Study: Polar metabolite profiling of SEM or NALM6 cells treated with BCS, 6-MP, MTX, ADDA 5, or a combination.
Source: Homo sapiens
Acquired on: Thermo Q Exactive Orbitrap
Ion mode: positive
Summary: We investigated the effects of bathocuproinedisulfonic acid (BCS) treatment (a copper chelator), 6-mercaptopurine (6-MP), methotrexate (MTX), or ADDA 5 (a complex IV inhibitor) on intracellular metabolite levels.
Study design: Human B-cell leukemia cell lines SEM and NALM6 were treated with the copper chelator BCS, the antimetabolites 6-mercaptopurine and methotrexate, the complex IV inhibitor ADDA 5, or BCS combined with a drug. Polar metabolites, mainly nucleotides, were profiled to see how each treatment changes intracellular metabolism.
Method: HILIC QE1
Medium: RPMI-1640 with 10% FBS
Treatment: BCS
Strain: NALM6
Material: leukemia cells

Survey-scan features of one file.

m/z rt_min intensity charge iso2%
219.082 14.13 2.2e5 - -
130.097 14.13 2.2e5 - -
188.175 14.13 2.0e5 - -
191.113 14.13 9.9e4 - -
416.001 14.13 5.7e4 - -
103.086 14.13 5.6e4 - -
116.082 14.13 5.6e4 - -
173.103 14.13 5.4e4 - -
167.103 14.13 5.3e4 - -
112.087 14.13 5.3e4 - -
387.165 14.13 5.2e4 - -
213.074 14.13 4.7e4 - -
72.044 14.13 4.7e4 - -
112.112 14.13 4.1e4 - -
129.138 14.13 4.1e4 - -
184.130 14.15 1.0e5 - -
219.108 14.15 5.7e4 - -
175.134 14.15 5.7e4 - -
144.076 14.15 4.6e4 - -
198.185 14.15 4.3e4 - -
187.131 14.15 4.2e4 - -
114.110 14.15 4.1e4 - -
150.066 14.15 4.0e4 - -
170.092 14.15 3.8e4 - -
229.091 14.18 4.2e4 - -
125.084 14.21 6.5e5 - -
124.071 14.21 7.1e4 - -
253.096 14.21 4.4e4 - -
182.009 14.21 4.3e4 - -
120.055 14.24 5.0e4 - -
208.060 14.24 4.8e4 - -
218.186 14.24 4.3e4 - -
191.045 14.24 3.8e4 - -
428.036 14.26 5.5e4 - -
124.083 14.32 4.6e5 - -
145.170 14.32 4.0e4 - -
157.060 14.35 4.6e4 - -
161.082 14.35 4.5e4 - -
171.993 14.37 4.8e4 - -
828.086 14.40 4.2e4 - -
101.066 14.40 4.0e4 - -
119.085 14.56 2.1e5 - -
161.096 14.56 4.4e4 - -
376.005 14.56 4.0e4 - -
124.082 14.59 3.2e5 - -
122.060 14.59 4.0e4 - -
91.050 14.59 3.9e4 - -
125.084 14.62 5.2e5 - -
196.016 14.65 6.5e4 - -
288.195 14.65 3.8e4 - -
164.143 14.70 4.4e4 - -
124.093 14.76 2.6e5 - -
336.022 14.76 4.0e4 - -
125.084 14.78 7.6e5 - -
302.245 14.78 5.6e4 - -
259.088 14.78 4.6e4 - -
421.334 14.78 4.1e4 - -
159.076 14.78 4.1e4 - -
123.080 14.81 3.9e4 - -
190.061 14.81 3.8e4 - -
125.084 14.87 5.8e5 - -
124.082 14.87 3.8e5 - -
124.124 14.87 9.9e4 - -
124.096 14.87 7.4e4 - -
182.044 14.87 4.5e4 - -
194.084 14.92 3.9e4 - -
124.099 14.95 4.4e4 - -
734.980 14.95 3.9e4 - -
226.159 14.98 4.4e4 - -
327.139 14.98 4.3e4 - -
165.068 14.98 3.9e4 - -
101.071 15.03 8.5e5 1 -
409.072 15.06 2.4e5 - -
414.026 15.08 8.3e4 - -
124.090 15.11 2.9e5 - -
103.086 15.19 3.9e4 - -
424.965 15.19 3.9e4 - -
472.911 15.22 3.8e4 - -
124.124 15.25 7.7e4 - -
197.103 15.25 6.4e4 - -
124.050 15.28 9.0e4 - -
456.937 15.33 1.9e5 - -
430.000 15.33 1.4e5 - -
125.084 15.36 4.1e5 - -
434.956 15.36 5.4e4 - -
165.068 15.44 4.0e4 - -
125.084 15.60 3.8e5 - -
749.992 15.63 6.2e4 - -
198.055 15.66 3.8e4 - -
124.083 15.69 2.3e5 - -
302.247 15.74 4.9e4 - -
124.096 15.77 6.8e4 - -
124.049 15.80 8.2e4 - -
125.084 15.82 5.1e5 - -
119.085 15.85 2.1e5 - -
189.087 15.88 4.3e4 - -
124.082 15.93 3.4e5 - -
72.044 15.93 4.2e4 - -
118.122 15.96 4.5e4 - -
803.953 15.99 9.9e4 1 -
207.097 15.99 6.6e4 - -
798.997 16.02 3.6e5 1 22
124.096 16.13 4.9e4 - -
127.086 16.21 3.9e4 - -
178.061 16.26 4.2e4 - -
261.130 16.32 5.1e4 - -
110.060 16.32 4.3e4 - -
302.247 16.34 5.4e4 - -
202.108 16.34 4.3e4 - -
313.117 16.34 3.9e4 - -
110.071 16.34 3.8e4 - -
125.084 16.37 3.8e5 - -
124.083 16.37 2.6e5 - -
124.123 16.37 7.1e4 - -
196.133 16.45 4.3e4 - -
132.065 16.45 4.0e4 - -
118.122 16.45 3.8e4 - -
378.968 16.48 3.9e4 - -
250.177 16.48 3.9e4 - -
280.983 16.54 4.2e4 - -
121.028 16.59 3.9e4 - -
124.083 16.67 1.8e5 - -
119.081 16.67 6.3e4 - -
216.195 16.67 3.8e4 - -
298.994 16.70 3.9e4 - -
425.955 16.73 5.7e4 - -
710.076 16.73 5.6e4 - -
421.000 16.76 1.5e5 - -
176.103 16.76 1.2e5 - -
447.937 16.76 4.4e4 - -
124.096 16.78 4.0e4 - -
122.060 16.78 3.9e4 - -
152.107 16.81 3.9e4 - -
710.220 16.97 5.3e4 - -
145.170 17.06 4.3e4 - -
186.112 17.06 3.9e4 - -
268.103 17.06 3.8e4 - -
157.028 17.08 4.2e4 - -
484.253 17.08 3.9e4 - -
298.994 17.30 4.2e4 - -
